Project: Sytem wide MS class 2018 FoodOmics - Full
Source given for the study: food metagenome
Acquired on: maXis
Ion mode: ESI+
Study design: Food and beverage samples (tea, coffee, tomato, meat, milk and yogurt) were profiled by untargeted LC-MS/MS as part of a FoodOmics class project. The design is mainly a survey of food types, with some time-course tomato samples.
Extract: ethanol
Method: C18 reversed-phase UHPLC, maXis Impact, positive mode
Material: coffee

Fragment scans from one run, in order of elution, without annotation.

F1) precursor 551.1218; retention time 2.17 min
117.0353 3
135.0426 3
138.0681 3
145.0289 6
163.0387 55
164.0423 5
195.0875 100
196.0896 10
315.0239 2
393.0537 3
411.0588 4
429.0707 7

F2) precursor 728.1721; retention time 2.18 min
135.0478 3
145.0303 3
163.0396 54
164.0428 6
185.0217 4
197.0425 7
359.0720 5
374.0711 3
377.0842 100
378.0882 16
411.0628 3
429.0727 6
585.1163 4
591.1064 3

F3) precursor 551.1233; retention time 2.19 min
135.0438 8
138.0668 2
145.0294 9
163.0395 100
164.0420 11
195.0875 63
196.0902 7
255.0185 3
273.0288 2
323.0478 2
393.0499 5
411.0591 10
429.0695 10
430.0694 2

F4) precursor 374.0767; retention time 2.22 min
117.0336 13
124.9913 6
135.0441 30
143.0005 7
145.0291 18
152.9872 6
161.0133 7
163.0394 100
164.0437 9
218.9979 6
237.0080 13
249.0277 6
255.0194 12
273.0283 18

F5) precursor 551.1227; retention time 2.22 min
135.0450 7
138.0658 2
145.0287 7
163.0395 100
164.0421 9
195.0879 46
196.0882 4
237.0095 2
273.0259 4
333.0284 2
393.0531 3
411.0622 9
412.0748 2
429.0695 14

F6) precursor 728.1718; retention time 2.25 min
145.0292 2
163.0396 72
164.0419 6
185.0171 3
197.0437 3
215.0542 5
359.0738 4
377.0854 100
378.0889 9
393.0469 3
411.0622 3
429.0705 5
567.1017 3
585.1152 6

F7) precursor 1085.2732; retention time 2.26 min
163.0391 19
164.0442 3
177.0580 2
377.0849 100
378.0876 18
379.0993 2
551.1251 3
585.1122 3
747.1531 6

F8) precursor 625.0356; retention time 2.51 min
393.9695 2
455.9868 2
475.9930 2
477.9891 5
540.0064 11
558.0168 4
622.0290 100
623.0315 18

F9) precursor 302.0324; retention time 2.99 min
158.9756 6
163.0391 7
229.1088 5
284.0911 16
285.1014 12
300.1236 100

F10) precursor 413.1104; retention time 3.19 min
135.0422 11
145.0279 17
163.0395 100
164.0430 9
288.1175 6

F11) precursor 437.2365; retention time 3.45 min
128.0604 5
135.0452 7
145.0292 8
163.0392 63
164.0434 11
252.9776 10
437.2343 100

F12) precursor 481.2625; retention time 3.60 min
145.0284 10
163.0413 26
177.0551 11
225.0552 5
481.2625 100

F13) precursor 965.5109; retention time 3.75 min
127.0401 2
145.0511 3
163.0422 3
163.0593 5
211.1490 5
229.1242 6
239.1772 6
257.1556 3
267.1737 3
285.1848 100
286.1888 20
287.1934 3
303.1956 49
304.1966 6

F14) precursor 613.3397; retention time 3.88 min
163.0381 19
177.0568 4
610.2086 4
611.2189 5
613.3423 100

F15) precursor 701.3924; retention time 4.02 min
145.0280 7
163.0396 17
177.0549 15
698.2327 7
701.3951 100

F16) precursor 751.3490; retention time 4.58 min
163.0401 10
751.3514 100

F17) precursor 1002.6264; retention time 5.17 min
163.0386 5
390.2383 5
489.2990 5
671.4091 12
760.4651 9
873.5380 7
1002.6252 100

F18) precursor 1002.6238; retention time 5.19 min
671.4166 4
760.4653 8
873.5474 4
1002.6243 100

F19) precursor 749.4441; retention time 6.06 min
523.2770 3
636.3596 13
637.3615 3
729.9292 2
749.4418 100

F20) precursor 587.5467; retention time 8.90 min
558.0081 5
584.3809 16
584.8851 20
585.3840 7
587.5502 100

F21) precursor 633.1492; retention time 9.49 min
633.1481 100

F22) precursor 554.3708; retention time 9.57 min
551.6261 12
554.3724 100

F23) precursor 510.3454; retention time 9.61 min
510.3459 100

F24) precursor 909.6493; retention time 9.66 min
909.6490 100

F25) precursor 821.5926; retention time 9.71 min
184.0720 12
185.0794 5
821.5936 100

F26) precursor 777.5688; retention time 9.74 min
184.0720 41
185.0751 5
777.5693 100

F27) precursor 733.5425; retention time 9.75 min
184.0717 4
733.5434 100

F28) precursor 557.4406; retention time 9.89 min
557.4413 100

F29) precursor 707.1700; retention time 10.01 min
705.5229 3
707.1675 100

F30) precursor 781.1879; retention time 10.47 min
781.1865 100

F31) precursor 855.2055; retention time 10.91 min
355.0747 4
855.2072 100

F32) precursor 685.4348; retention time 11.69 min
685.3568 8
685.4347 100

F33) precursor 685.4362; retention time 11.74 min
685.4357 100

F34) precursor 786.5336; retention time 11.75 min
122.0975 5
123.0935 5
124.0872 100
125.0803 12

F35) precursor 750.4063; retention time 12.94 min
709.3788 100
710.3834 48
711.3806 51
712.3898 17
713.3887 3

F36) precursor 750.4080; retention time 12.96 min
693.3472 3
709.3816 100
710.3847 41
711.3790 47
712.3819 18
713.3835 3

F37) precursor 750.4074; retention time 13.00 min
693.3501 3
709.3799 100
710.3837 49
711.3806 53
712.3817 16
713.3911 3

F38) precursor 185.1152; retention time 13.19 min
90.9491 25
97.9693 29
113.9651 55
114.9577 19
116.9724 79
118.9433 43
118.9682 22
126.9694 22
128.9356 17
131.9727 24
132.9627 16
141.9577 17
148.9625 100
150.9568 34

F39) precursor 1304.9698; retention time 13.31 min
248.8980 3
681.9545 2
683.9567 3
701.9622 100
702.9629 16
703.9604 41
704.9637 8
711.9579 8
712.9555 2
713.9518 4
1304.9712 15

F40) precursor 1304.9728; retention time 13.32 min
282.8810 2
681.9530 2
683.9510 2
701.9625 100
702.9628 16
703.9594 46
704.9628 8
711.9560 9
713.9564 6
1304.9686 13

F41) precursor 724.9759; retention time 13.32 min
264.8739 4
282.8979 3
582.0105 9
602.0133 3
637.9561 4
681.9472 10
683.9541 4
701.9603 100
702.9677 16
703.9571 32
704.9637 3
711.9585 12
713.9547 3
724.9847 3

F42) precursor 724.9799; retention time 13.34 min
266.9073 3
582.0217 5
602.0342 6
681.9562 12
683.9534 4
701.9622 100
702.9604 11
703.9618 52
704.9589 6
711.9619 11
713.9565 6
724.9755 6

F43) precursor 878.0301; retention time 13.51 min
275.0198 8
622.0389 12
683.9482 5
701.9607 100
702.9625 15
703.9611 37
704.9633 7
711.9558 6
713.9540 7
878.0360 18

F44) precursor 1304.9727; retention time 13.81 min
622.0334 5
701.9608 100
702.9619 11
703.9578 63
704.9668 6
711.9630 8
713.9500 5
1304.9735 9

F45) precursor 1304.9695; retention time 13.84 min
622.0292 3
701.9628 100
702.9678 15
703.9604 44
704.9730 4
711.9584 9
713.9616 4
1304.9832 10

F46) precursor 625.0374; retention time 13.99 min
393.9704 2
475.9937 3
477.9893 4
540.0062 11
558.0166 4
622.0291 100
623.0322 18
